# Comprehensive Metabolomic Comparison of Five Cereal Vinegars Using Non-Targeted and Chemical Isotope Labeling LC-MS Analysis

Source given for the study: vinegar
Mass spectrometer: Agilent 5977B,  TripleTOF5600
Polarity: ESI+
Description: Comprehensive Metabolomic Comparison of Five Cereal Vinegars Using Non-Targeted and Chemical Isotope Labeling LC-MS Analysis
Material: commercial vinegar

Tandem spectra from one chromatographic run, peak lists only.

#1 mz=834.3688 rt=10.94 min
166.0877;13.3%
181.0898;5.7%
191.0819;4.5%
207.1141;5.1%
209.0902;9.6%
253.1180;49.7%
263.1368;6.0%
296.1197;12.2%
415.1951;4.6%
443.1833;4.8%
443.2010;4.2%
459.2002;4.6%
459.2258;11.8%
460.1984;10.6%
460.2260;19.7%
461.1653;10.1%
461.2001;100.0%
563.2930;3.4%

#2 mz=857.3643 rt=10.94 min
115.0880;5.8%
226.1183;32.7%
227.0995;9.1%
244.1408;7.1%
245.1140;27.9%
336.1167;19.4%
337.1415;8.9%
373.1833;13.5%
374.1808;17.6%
466.1945;7.8%
470.2269;49.1%
483.1596;15.2%
483.1888;70.7%
484.1829;100.0%
484.2260;9.3%
502.2175;12.2%
613.2562;51.5%
839.3440;8.8%

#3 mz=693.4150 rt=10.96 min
70.0674;5.1%
144.1031;55.0%
181.0941;4.1%
226.1189;6.3%
229.1519;4.6%
257.1856;100.0%
325.1646;4.1%
348.1816;4.3%
353.1791;4.3%
437.2204;19.9%
437.2424;39.7%
565.2513;10.8%
578.2805;5.5%
647.1248;7.7%
693.4196;10.0%

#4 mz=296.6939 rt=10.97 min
70.0682;24.9%
73.0463;11.6%
86.0990;20.6%
110.0678;19.3%
156.0793;21.7%
179.0034;5.2%
190.9936;20.0%
191.0096;8.0%
204.0400;13.8%
205.0171;26.3%
207.0191;8.3%
207.0341;22.3%
220.9564;8.6%
235.1160;17.8%
248.9933;97.3%
251.1245;9.2%
265.0233;92.5%
281.0485;100.0%

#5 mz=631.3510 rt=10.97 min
70.0676;15.3%
86.0967;9.9%
144.1021;59.2%
145.1034;13.8%
195.0828;12.8%
198.1166;8.6%
226.1163;11.5%
240.0957;23.6%
257.1883;100.0%
258.1871;88.0%
277.1156;7.6%
352.1068;11.5%
369.1160;16.1%
369.1444;58.5%
374.1524;17.7%
391.2060;34.7%
488.2229;13.5%
516.1970;17.3%

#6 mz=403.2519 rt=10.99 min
70.0637;9.3%
74.0600;8.9%
84.0434;6.3%
86.0978;18.5%
143.1195;16.6%
178.0747;5.5%
187.1443;100.0%
189.1203;5.7%
201.0620;7.9%
201.1004;5.9%
215.1293;7.1%
244.1066;6.5%
252.0905;8.8%
313.0988;14.7%
340.1283;17.9%
358.1855;7.9%
385.1530;10.9%
403.2555;36.2%

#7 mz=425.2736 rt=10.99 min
70.0668;70.6%
72.0829;28.1%
86.0977;21.4%
119.0498;12.6%
137.0608;13.5%
169.1322;84.2%
183.1485;77.6%
197.1298;54.6%
199.1788;16.2%
211.1398;100.0%
268.1315;14.1%
307.0751;15.1%
310.2181;43.1%
312.1396;10.2%
326.0839;15.6%
381.2081;39.4%
407.2471;23.2%
425.2682;97.6%

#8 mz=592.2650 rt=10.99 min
70.0678;36.5%
84.0471;15.9%
120.0773;16.1%
130.0452;16.7%
147.0771;25.5%
181.0957;37.0%
209.0871;25.1%
226.1308;39.9%
227.0960;26.2%
244.1335;21.5%
245.1140;100.0%
253.1204;26.2%
310.1328;27.4%
327.1591;23.2%
466.1931;35.6%
474.2305;49.9%
582.2427;44.2%
585.2424;26.6%

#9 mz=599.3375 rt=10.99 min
70.0673;10.4%
86.0987;14.7%
120.0795;7.5%
131.1172;15.4%
225.1253;21.4%
242.1515;57.7%
244.1326;8.3%
245.1138;100.0%
257.1862;5.1%
325.1174;5.7%
341.1824;9.7%
343.1347;4.9%
355.1511;14.0%
355.2339;49.1%
358.2003;11.0%
358.2168;4.5%
581.2471;10.2%
599.3292;79.8%

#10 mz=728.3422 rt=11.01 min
181.0969;8.0%
209.0948;12.7%
240.1014;13.6%
245.1138;8.6%
257.1254;15.4%
263.1404;20.8%
264.1436;16.2%
337.1518;36.3%
338.1535;26.7%
354.1721;20.5%
355.1821;16.2%
438.2072;8.0%
465.2047;41.1%
466.2107;62.9%
520.2589;12.3%
563.2562;8.5%
711.3022;8.3%
728.3382;100.0%

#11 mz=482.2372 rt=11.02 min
86.0986;3.3%
91.0573;4.2%
133.0634;9.0%
137.0614;5.6%
149.0620;5.0%
150.0643;6.9%
151.0780;4.6%
165.0905;11.6%
167.0653;4.8%
177.0571;4.1%
193.0856;49.0%
209.0845;9.8%
211.0956;100.0%
229.1625;6.5%
339.2114;3.1%
391.1815;6.1%
403.1716;4.5%
482.2408;7.9%

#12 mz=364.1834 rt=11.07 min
70.0679;13.3%
84.0490;3.8%
120.0833;4.3%
129.0668;2.4%
154.0808;10.4%
181.1024;4.6%
191.0768;5.1%
205.0925;8.2%
207.0952;3.8%
208.1046;4.5%
209.0981;4.9%
229.0670;3.2%
233.0884;14.0%
237.1262;2.4%
251.1012;30.8%
263.1360;3.8%
265.1085;8.1%
364.1818;100.0%

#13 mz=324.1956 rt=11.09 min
70.0672;58.2%
72.0858;7.8%
112.0965;9.8%
136.0756;20.2%
138.0675;9.5%
149.0191;11.3%
211.1631;11.7%
229.1507;20.1%
233.0989;18.5%
233.1273;9.7%
244.1013;33.4%
261.1240;21.5%
276.2036;8.6%
286.1223;10.7%
303.1306;16.1%
303.1480;100.0%
304.1439;22.2%
320.1734;73.0%

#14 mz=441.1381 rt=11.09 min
70.0696;4.1%
89.0392;5.0%
97.0279;4.4%
117.0335;9.7%
145.0279;44.5%
149.0677;14.5%
177.0530;100.0%
195.0621;13.7%
227.0733;3.7%
249.0668;10.3%
298.1404;5.6%
309.0912;17.2%
361.0998;4.7%

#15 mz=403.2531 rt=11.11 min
70.0677;37.9%
72.0838;12.1%
86.0948;17.7%
110.0640;35.0%
132.1005;71.2%
145.0281;20.1%
169.0635;37.2%
173.1243;100.0%
173.1328;50.1%
177.0517;95.1%
201.1180;57.4%
203.1358;13.6%
212.0701;13.9%
260.1669;69.1%
272.1485;35.4%
295.0343;32.7%
312.1327;33.7%
385.1611;37.4%

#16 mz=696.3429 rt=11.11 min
70.0686;19.7%
147.1040;18.7%
177.0723;15.6%
227.1122;17.7%
244.1172;24.1%
244.1336;35.5%
245.1144;69.9%
325.1873;18.5%
341.1808;100.0%
341.1965;21.7%
353.1882;41.4%
452.2332;25.0%
452.2514;26.5%
453.2820;18.7%
488.2562;66.5%
582.2670;24.8%
679.4369;34.4%
696.3483;79.0%

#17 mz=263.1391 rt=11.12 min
55.9373;21.3%
56.9695;17.9%
61.0138;14.8%
70.0669;65.5%
86.9526;13.3%
87.0421;4.4%
107.0497;19.6%
120.0774;10.4%
131.0561;21.7%
133.0744;5.5%
161.0689;12.0%
165.0642;12.2%
186.0182;19.4%
209.1474;13.7%
263.1375;100.0%

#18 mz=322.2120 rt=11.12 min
147.0906;6.7%
148.1057;3.7%
149.1065;10.9%
150.1174;3.4%
151.1148;4.1%
151.1246;10.2%
163.1217;29.6%
164.1292;16.4%
191.1166;17.0%
208.1466;6.6%
209.1305;6.0%
220.1401;6.4%
234.1650;5.1%
275.3453;7.4%
276.2052;100.0%

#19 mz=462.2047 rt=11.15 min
70.0666;43.6%
71.0695;13.6%
116.0724;3.5%
120.0820;10.0%
126.0559;4.9%
167.0756;7.6%
207.0353;3.2%
218.1353;7.6%
263.1304;15.4%
263.1414;37.2%
264.1411;100.0%
269.1364;4.8%
297.1275;6.3%
341.0112;4.1%
416.1831;13.4%
444.1850;4.6%
462.2066;17.3%

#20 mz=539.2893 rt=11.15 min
70.0669;48.0%
74.0586;8.4%
147.0726;7.9%
171.1110;8.5%
209.0954;18.7%
229.1501;100.0%
230.1550;93.0%
282.0397;10.9%
307.1331;11.4%
330.1861;11.8%
330.2051;29.4%
331.2048;54.6%
364.1703;12.4%
493.2712;30.6%
493.2972;16.2%
521.1575;7.4%
521.2668;37.0%
521.2928;40.7%

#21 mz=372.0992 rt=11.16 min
73.0479;17.0%
74.0474;10.0%
248.9922;10.2%
249.9930;20.4%
250.9707;22.5%
251.9693;44.0%
253.9514;8.2%
265.0111;8.4%
267.0022;31.6%
267.9985;100.0%
269.9799;10.6%
282.0488;20.6%
328.1730;9.3%
340.0399;7.1%
354.1531;7.3%
354.1857;7.3%
356.0630;12.2%
356.0751;35.1%

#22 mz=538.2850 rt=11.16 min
70.0665;24.9%
153.1017;4.3%
171.1089;4.2%
181.0960;10.8%
191.0827;5.0%
209.0908;9.6%
213.1233;4.7%
229.1528;100.0%
281.0446;9.8%
283.0522;5.8%
330.2024;39.1%
363.1727;8.1%
379.1855;7.1%
389.1726;7.2%
407.1794;6.5%
492.2809;8.5%
520.2690;24.0%
538.2884;64.3%

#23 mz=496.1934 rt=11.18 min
70.0657;8.3%
213.1322;7.0%
268.0594;4.3%
300.1082;7.2%
361.1308;4.4%
375.1046;9.6%
393.1043;5.9%
423.1643;14.9%
431.6790;7.9%
432.1646;14.4%
464.6815;7.5%
465.1693;4.6%
473.1955;7.9%
473.6827;15.1%
473.7112;5.8%
487.1944;11.3%
487.6843;26.7%
496.1965;100.0%

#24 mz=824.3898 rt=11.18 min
226.1181;20.5%
227.1065;5.1%
262.1568;8.0%
337.1523;14.6%
354.1790;30.9%
373.1807;9.4%
390.2178;5.8%
452.2115;5.9%
469.2274;6.3%
469.2479;11.7%
501.2366;9.6%
581.2665;20.3%
598.3046;5.9%
599.2829;5.4%
612.3055;5.1%
692.3116;8.8%
709.3322;100.0%
824.3934;89.9%

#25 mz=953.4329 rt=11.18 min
244.1288;17.1%
245.1147;13.6%
258.1077;8.2%
337.1504;22.5%
354.1764;7.2%
355.1619;6.2%
465.2090;29.6%
466.1923;17.2%
470.2274;8.0%
488.2484;18.5%
489.2341;19.8%
562.2602;12.0%
563.2443;9.4%
681.3356;15.3%
682.3233;15.2%
709.3265;49.3%
710.3123;55.0%
953.4352;100.0%

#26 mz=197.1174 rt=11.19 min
53.0392;3.9%
70.0640;22.5%
77.0378;37.7%
79.0556;19.1%
83.0461;19.6%
91.0511;100.0%
119.0926;11.7%
122.0673;35.6%

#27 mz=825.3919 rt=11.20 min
115.0841;10.9%
226.1202;27.0%
241.0828;9.6%
244.1244;10.0%
262.1489;10.4%
341.1889;14.7%
342.1652;15.6%
354.1785;30.4%
355.1819;18.3%
470.2353;21.7%
581.2653;9.9%
582.2734;27.3%
617.3198;11.5%
693.2654;9.5%
709.3182;13.7%
710.2983;9.6%
710.3307;100.0%
825.4037;53.7%

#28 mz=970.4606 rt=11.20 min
244.1279;5.5%
245.1118;6.4%
257.1222;3.7%
337.1429;7.4%
337.1567;3.8%
354.1712;5.1%
437.2131;3.8%
465.2036;14.8%
466.1917;6.5%
488.2352;3.6%
489.2314;17.6%
562.2473;6.7%
563.2390;3.7%
681.3201;7.9%
682.3084;4.9%
709.3264;54.6%
710.3144;16.7%
953.4337;100.0%

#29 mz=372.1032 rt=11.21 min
70.0672;12.6%
73.0481;57.0%
111.0471;13.6%
190.9988;17.8%
223.1381;16.1%
250.9722;20.4%
251.9701;69.8%
252.9449;13.7%
267.0009;96.4%
268.0013;100.0%
281.0563;46.9%
282.0501;23.5%
308.0985;15.1%
326.0876;15.5%
355.0858;32.4%
355.1204;12.2%
356.0561;69.0%
356.0772;30.4%

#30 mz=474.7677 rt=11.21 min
70.0664;26.8%
72.0829;20.3%
110.0694;31.8%
120.0814;63.1%
162.1045;30.4%
167.0936;14.2%
215.1372;35.0%
219.1483;100.0%
235.1229;11.3%
247.1391;97.9%
264.1539;28.4%
292.1382;20.4%
302.1688;30.3%
352.2088;10.3%
361.1931;45.4%
389.1863;81.4%
445.1567;15.5%
460.2690;19.7%

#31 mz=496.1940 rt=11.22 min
70.0678;7.7%
137.0591;8.1%
165.0529;5.2%
179.0693;49.9%
197.0839;6.6%
209.0801;16.7%
225.0750;94.3%
247.0399;5.6%
253.0549;5.1%
359.1130;8.0%
374.1363;6.6%
383.1440;10.1%
403.0995;6.5%
431.6754;27.4%
473.1957;8.1%
487.1748;13.9%
487.6844;8.6%
496.1969;100.0%

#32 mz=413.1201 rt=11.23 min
70.0673;22.5%
84.0847;13.7%
120.0822;19.6%
127.0856;20.2%
129.0675;10.2%
144.0826;14.3%
163.0685;7.6%
186.0884;8.1%
215.0966;13.1%
226.1267;40.4%
227.1029;31.4%
227.1231;9.0%
270.1637;22.1%
281.0333;20.0%
296.1904;15.4%
359.2798;11.3%
377.2878;8.7%
413.1139;100.0%

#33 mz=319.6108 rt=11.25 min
70.0671;100.0%
84.0464;58.6%
140.0018;47.3%
153.0339;31.2%
154.0209;19.6%
176.0285;20.9%
209.0850;25.9%
214.0191;27.7%
219.0371;20.3%
219.0509;21.8%
232.0916;56.1%
239.0760;29.3%
241.0916;80.1%
247.0299;26.5%
255.0881;45.4%
265.0665;27.4%
283.0760;58.4%
301.0844;43.8%

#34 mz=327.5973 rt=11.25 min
70.0664;100.0%
84.0414;33.0%
120.0783;17.4%
139.9740;29.5%
141.9911;18.9%
152.0621;19.6%
201.9921;24.2%
207.0226;17.9%
209.0432;39.3%
209.0799;16.4%
211.0025;16.5%
225.0625;30.6%
235.0158;85.2%
237.0343;38.4%
253.0266;36.1%
263.0141;18.4%
265.0319;44.3%
271.0543;29.9%

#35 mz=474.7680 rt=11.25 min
70.0665;35.1%
110.0705;39.3%
120.0819;89.9%
167.0895;46.2%
215.1375;25.5%
219.1489;100.0%
233.0074;11.2%
235.1168;19.7%
247.1401;56.2%
264.1527;35.7%
292.1373;45.4%
302.1641;22.3%
351.7055;17.2%
361.1953;57.5%
389.1792;28.9%
389.1960;19.7%
389.2133;16.3%
474.7641;12.0%

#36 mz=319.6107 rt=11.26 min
70.0666;95.3%
84.0469;92.0%
121.9905;41.0%
136.0078;62.0%
159.0077;34.2%
171.0134;31.8%
219.0370;44.3%
219.0512;33.1%
221.0630;45.9%
228.1056;35.4%
232.0836;88.0%
241.0918;100.0%
247.0408;60.1%
255.0823;59.8%
256.0727;49.2%
264.1035;30.4%
283.0743;83.4%
301.0852;50.3%

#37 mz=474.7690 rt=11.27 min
70.0676;36.6%
72.0838;19.5%
110.0736;23.0%
120.0806;100.0%
162.1039;12.7%
215.1356;11.7%
215.1431;11.7%
219.1499;97.1%
247.1404;93.5%
252.1400;15.8%
292.1404;30.7%
302.1621;69.3%
313.0899;14.1%
316.1701;10.6%
320.1371;21.4%
361.2022;54.9%
389.1867;68.8%
457.1772;19.2%

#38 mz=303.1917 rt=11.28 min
55.0576;7.3%
56.0533;9.3%
72.0831;9.7%
84.0832;52.1%
128.0629;3.1%
130.0868;100.0%
146.1142;4.2%
195.0732;3.7%
211.0608;10.5%
221.1231;5.6%
257.0649;6.4%
257.0812;4.3%

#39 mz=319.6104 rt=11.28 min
70.0670;100.0%
84.0464;79.9%
136.0087;32.0%
138.0259;27.5%
140.0023;60.8%
147.0214;29.3%
163.0229;33.1%
219.0421;75.2%
221.0577;42.0%
228.0841;29.0%
232.0859;59.6%
241.0953;63.3%
247.0394;61.3%
275.0703;24.9%
281.0617;25.2%
283.0829;25.1%
297.1043;33.1%
311.0774;26.5%

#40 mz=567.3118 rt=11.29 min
70.0676;29.2%
129.0653;10.8%
167.0790;8.8%
169.1349;92.3%
195.0750;8.7%
197.1286;41.3%
212.0985;6.6%
231.1701;6.1%
240.0992;21.1%
292.1370;12.6%
310.2200;5.3%
327.1956;5.5%
328.2231;100.0%
337.1512;29.8%
391.1974;7.5%
408.2247;33.9%
436.2234;63.9%
567.3099;11.3%

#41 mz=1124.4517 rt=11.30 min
622.2446;100.0%
623.2566;10.5%
1124.4662;27.7%

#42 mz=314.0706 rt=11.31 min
55.0558;7.3%
103.0561;6.6%
110.9541;10.3%
120.0811;11.3%
120.9745;6.0%
121.0832;18.5%
179.0159;14.5%
180.9981;8.8%
207.0128;9.4%
209.0298;6.3%
225.0114;6.5%
225.0227;5.7%
227.0363;100.0%
237.0240;5.0%
240.0478;17.7%
245.0424;7.6%
271.0939;7.2%
273.0432;10.8%

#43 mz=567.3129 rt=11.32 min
70.0673;24.4%
84.0447;7.6%
129.0641;8.9%
169.1332;68.4%
195.0740;7.1%
197.1284;36.9%
231.1711;9.3%
240.0956;13.0%
271.1527;5.5%
292.1281;6.6%
320.1210;5.6%
326.2122;5.1%
328.2227;100.0%
337.1524;28.8%
408.2264;35.5%
436.2184;54.8%
549.2870;7.4%
549.3182;5.7%

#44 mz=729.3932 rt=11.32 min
70.0667;4.5%
86.0989;4.0%
147.0797;4.9%
242.1490;8.9%
244.1285;26.8%
245.1146;3.7%
344.1966;3.7%
372.1995;3.9%
392.1776;5.0%
442.2506;9.2%
442.2693;4.6%
458.2786;5.4%
470.2286;6.5%
486.2658;7.0%
488.2350;8.9%
488.2557;22.9%
636.3518;4.2%
729.3862;100.0%

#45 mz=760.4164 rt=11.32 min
243.1224;4.0%
245.1246;36.6%
279.1298;39.0%
281.0628;13.1%
367.2278;19.9%
376.1731;55.4%
376.1839;100.0%
376.2035;57.9%
526.1254;17.9%
542.1779;48.4%
740.3406;49.5%

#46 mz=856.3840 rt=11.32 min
241.0787;4.6%
263.1414;17.7%
351.1360;3.6%
355.1621;5.2%
360.1905;100.0%
368.1520;3.8%
369.1284;3.8%
369.1489;4.4%
386.1730;4.5%
469.1887;4.6%
497.2042;9.3%
509.1540;3.8%
594.2517;11.3%
638.2061;23.5%
741.3306;7.1%
856.3781;71.2%

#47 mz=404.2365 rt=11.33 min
72.0770;7.3%
97.0286;11.8%
115.0379;10.1%
144.1002;100.0%
150.0733;16.7%
165.0676;8.8%
175.1552;9.0%
201.0891;9.7%
211.0673;19.8%
219.0972;7.6%
219.1777;12.6%
233.1356;7.8%
234.0616;20.9%
245.1506;29.4%
255.1153;10.9%
273.1484;16.9%
312.1144;12.1%
386.1422;13.4%

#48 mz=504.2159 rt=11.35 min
70.0680;23.1%
71.0731;8.8%
84.0425;7.7%
130.0723;4.5%
154.0823;4.9%
205.0702;4.3%
258.1425;6.4%
263.1186;8.8%
263.1380;63.9%
264.1418;100.0%
321.1103;5.3%
338.1465;16.4%
339.1476;5.5%

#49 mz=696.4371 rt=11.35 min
70.0680;8.0%
73.0674;6.8%
147.0743;5.2%
147.1006;31.5%
213.1284;14.0%
244.1322;16.1%
279.1308;7.1%
295.1788;5.0%
341.1809;39.8%
425.2236;16.4%
488.2363;10.6%
488.2621;6.5%
515.3183;16.3%
676.1948;4.1%
678.2183;4.2%
678.2928;9.7%
679.3673;4.2%
679.4117;100.0%

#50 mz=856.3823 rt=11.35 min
240.1008;4.7%
257.1290;4.8%
263.1378;18.4%
360.1934;100.0%
369.1308;5.1%
369.1488;4.9%
469.2117;3.4%
497.1827;6.7%
497.2060;6.7%
513.2631;4.0%
594.2587;15.1%
613.3075;4.3%
638.2070;5.4%
741.2903;4.0%
741.3352;4.0%
839.3469;5.6%
856.3817;79.3%

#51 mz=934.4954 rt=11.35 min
183.1479;7.2%
226.1183;15.1%
240.0891;6.9%
244.1313;11.4%
257.1208;10.9%
337.1465;22.9%
354.1724;10.4%
465.2064;38.9%
470.2410;15.4%
562.2402;9.6%
562.2642;7.8%
578.2850;13.2%
578.3048;6.1%
681.3159;14.9%
681.3445;9.1%
691.3467;6.4%
691.3848;32.0%
709.3210;100.0%

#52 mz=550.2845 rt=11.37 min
70.0666;12.0%
171.1163;12.5%
173.1302;10.9%
181.0957;23.2%
183.1488;14.7%
187.1089;10.9%
199.1112;12.1%
211.1411;5.6%
226.1288;13.5%
253.1153;5.1%
263.1317;11.9%
280.1667;23.0%
298.1790;16.6%
324.2234;5.8%
367.1792;4.9%
447.1239;5.4%
532.2509;4.4%
550.2831;100.0%

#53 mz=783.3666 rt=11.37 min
181.0966;8.2%
203.1031;16.1%
209.0926;10.9%
217.1343;19.9%
327.1816;7.9%
337.1504;80.8%
345.1910;6.7%
350.1732;4.1%
373.1848;5.8%
434.2033;10.8%
447.2196;15.3%
553.2712;53.1%
557.2758;6.6%
575.2865;8.4%
581.2748;100.0%
655.3356;17.8%
678.3342;5.2%
738.3668;8.7%

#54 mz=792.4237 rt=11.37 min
70.0691;3.3%
147.0765;5.8%
198.1197;3.7%
226.1171;22.0%
244.1294;69.0%
354.1750;3.4%
452.2001;9.0%
469.2373;100.0%
549.2950;5.5%
568.3011;3.1%

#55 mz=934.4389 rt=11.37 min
226.1189;9.7%
240.0992;5.4%
244.1255;8.5%
337.1491;14.0%
354.1775;10.5%
465.2107;21.2%
470.2456;11.2%
550.2948;6.6%
562.2667;12.2%
567.3431;8.5%
578.3120;8.1%
664.2859;5.4%
681.3398;17.5%
691.3770;23.2%
692.2842;6.9%
709.3292;66.4%
726.3583;6.8%
934.4464;100.0%

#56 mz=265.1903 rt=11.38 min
109.0752;10.0%
110.0833;8.0%
135.0897;3.8%
149.1032;18.5%
150.1138;11.1%
151.1213;97.1%
163.1197;6.0%
191.1564;6.5%
207.1070;3.4%
265.1886;100.0%

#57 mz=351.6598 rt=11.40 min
70.0669;19.2%
138.0254;10.4%
165.0334;10.2%
194.1140;25.9%
209.1035;13.5%
209.1124;10.3%
216.1073;11.7%
221.0959;15.2%
232.1123;13.5%
234.0914;10.8%
247.0327;16.7%
249.0879;16.8%
252.1020;12.0%
264.0656;12.2%
278.1325;25.9%
292.1688;11.4%
320.1428;9.5%
329.1524;100.0%

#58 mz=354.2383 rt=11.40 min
70.0667;79.1%
86.0984;16.4%
98.0626;16.1%
105.0717;3.2%
133.1045;4.5%
139.1121;4.6%
144.1012;70.0%
166.0866;4.0%
183.1493;36.4%
196.0689;3.2%
211.0669;10.1%
211.1454;38.0%
225.0581;3.5%
241.1286;3.6%
241.1548;100.0%
262.1385;3.8%

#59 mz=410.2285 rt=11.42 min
70.0676;16.7%
86.0992;9.7%
110.0692;5.5%
126.0906;29.3%
138.0554;4.1%
154.0879;100.0%
229.1488;10.5%
236.1394;10.7%
251.1382;49.6%
279.1301;14.5%
279.1466;8.7%
302.1168;3.0%
332.1088;6.3%
364.1458;13.3%
374.1701;13.5%

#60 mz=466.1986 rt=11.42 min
70.0648;13.9%
120.0828;18.3%
225.0796;100.0%
457.1253;71.3%

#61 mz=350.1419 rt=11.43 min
86.0952;32.3%
115.0586;16.6%
120.0791;44.6%
128.0595;13.1%
130.0679;13.3%
144.0793;64.6%
145.0870;100.0%
155.0693;14.5%
157.0896;21.9%
170.0774;15.2%
171.0621;15.2%
171.0950;22.8%
172.0890;10.2%
191.1225;32.1%
199.0831;10.9%
218.0990;40.0%
274.1228;64.2%
286.1107;52.4%

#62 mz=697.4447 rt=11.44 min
70.0694;12.3%
147.1011;20.5%
213.1294;6.5%
217.1246;6.6%
244.1368;6.3%
245.1159;100.0%
341.1876;15.7%
342.1656;95.3%
342.1956;9.9%
354.2450;13.5%
425.2098;22.1%
453.2107;8.6%
467.1841;9.7%
489.2413;42.3%
566.2740;6.4%
679.3220;9.3%
680.4017;52.4%
697.4401;9.4%

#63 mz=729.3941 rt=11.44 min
147.0778;3.3%
226.1144;4.3%
244.1273;6.9%
245.1243;4.9%
263.1314;2.9%
339.2046;4.1%
342.1725;2.4%
356.1581;5.4%
358.2126;3.2%
372.1877;10.5%
375.2383;8.5%
458.2757;2.2%
486.2665;10.0%
488.2461;4.0%
519.2663;5.3%
567.2274;2.5%
614.2789;4.8%
729.3996;100.0%

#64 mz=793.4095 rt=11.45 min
70.0674;6.2%
169.1308;29.3%
197.1334;8.6%
240.0956;8.9%
244.1222;5.1%
245.1147;36.5%
310.2127;12.4%
337.1516;22.5%
358.1934;9.2%
373.1682;4.2%
408.2252;25.0%
436.2167;63.2%
437.2166;4.5%
469.2294;3.9%
521.3022;6.2%
549.3043;100.0%
554.3104;26.0%
793.4161;58.6%

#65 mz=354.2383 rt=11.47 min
70.0667;100.0%
86.0996;10.7%
98.0601;4.1%
126.0559;3.6%
144.1011;71.4%
155.1554;6.4%
179.0798;5.1%
183.1468;27.2%
210.1011;3.7%
211.1418;21.8%
241.1514;87.3%
280.1043;7.5%
336.1461;4.7%
336.1811;3.5%
354.2380;8.4%

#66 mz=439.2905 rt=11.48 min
70.0672;20.2%
72.0822;4.8%
144.1023;44.2%
171.1516;4.7%
241.1534;100.0%
382.1300;3.8%

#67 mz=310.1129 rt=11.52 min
59.0535;13.2%
70.0658;86.4%
83.9769;31.5%
91.0560;16.4%
134.9900;20.0%
138.0189;20.2%
167.0146;100.0%
168.0932;78.1%
177.0506;22.9%
177.1144;45.8%
181.0511;69.4%
206.0627;37.0%
214.0124;25.2%
217.1038;50.7%
220.0771;25.5%
221.0202;63.9%
283.0752;86.8%
310.1144;45.4%

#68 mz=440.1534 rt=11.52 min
70.0670;34.5%
144.1042;48.5%
151.0374;64.1%
241.1539;54.4%
242.1589;87.9%
244.1001;39.5%
245.1058;14.1%
252.0321;14.3%
260.1314;27.6%
272.1199;19.3%
272.1340;20.8%
299.0416;15.6%
299.0556;17.2%
352.1122;13.5%
382.0745;15.9%
390.0874;14.2%
410.0684;14.6%
440.1584;100.0%

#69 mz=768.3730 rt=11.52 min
70.0672;5.0%
86.0961;12.5%
145.0275;5.9%
177.0499;9.8%
209.0881;4.9%
243.1289;10.6%
245.1108;100.0%
254.1460;8.5%
309.0928;25.4%
356.1489;8.8%
356.2075;7.2%
367.2267;31.2%
374.1538;14.7%
395.2230;41.2%
524.2651;48.9%
524.2928;7.7%
542.1876;4.9%
768.3691;73.8%

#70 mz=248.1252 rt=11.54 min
70.0645;54.5%
84.9579;100.0%
95.0621;21.2%
98.1049;64.5%
160.9945;27.5%
184.0705;58.9%
206.9215;93.6%

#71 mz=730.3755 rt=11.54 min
182.0932;28.6%
217.1333;64.0%
243.1499;30.1%
245.1125;46.8%
245.1293;75.0%
263.1348;42.1%
264.1349;54.7%
265.1391;36.1%
355.1683;56.4%
358.2123;62.1%
441.2294;40.5%
467.1799;25.0%
468.2109;41.8%
468.2628;20.9%
486.2692;100.0%
489.2532;38.4%
686.3091;40.4%
713.3063;41.2%

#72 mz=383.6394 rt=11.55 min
70.0713;24.4%
84.0433;34.3%
103.0557;19.0%
120.0837;100.0%
121.9884;39.0%
164.0357;21.3%
181.0851;16.8%
219.0035;27.7%
219.0473;24.6%
247.0406;52.2%
252.1025;19.8%
261.0175;20.2%
265.0504;20.3%
269.1038;27.3%
279.0312;31.2%
310.1119;29.3%
348.0826;81.4%
365.1738;51.6%

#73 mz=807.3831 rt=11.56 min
226.1212;24.4%
227.1160;10.2%
262.1544;10.5%
373.1829;5.5%
374.1944;10.1%
434.2148;6.6%
435.2256;9.6%
451.2368;8.4%
452.2162;5.4%
452.2476;7.1%
470.2328;6.9%
471.2465;7.6%
581.2522;6.9%
581.2832;8.4%
582.2655;52.3%
582.2987;8.7%
599.2717;5.4%
807.3711;100.0%

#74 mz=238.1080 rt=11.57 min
77.0403;35.1%
90.0557;16.0%
103.0525;100.0%
121.0664;25.4%
160.0682;5.3%
162.0494;21.4%
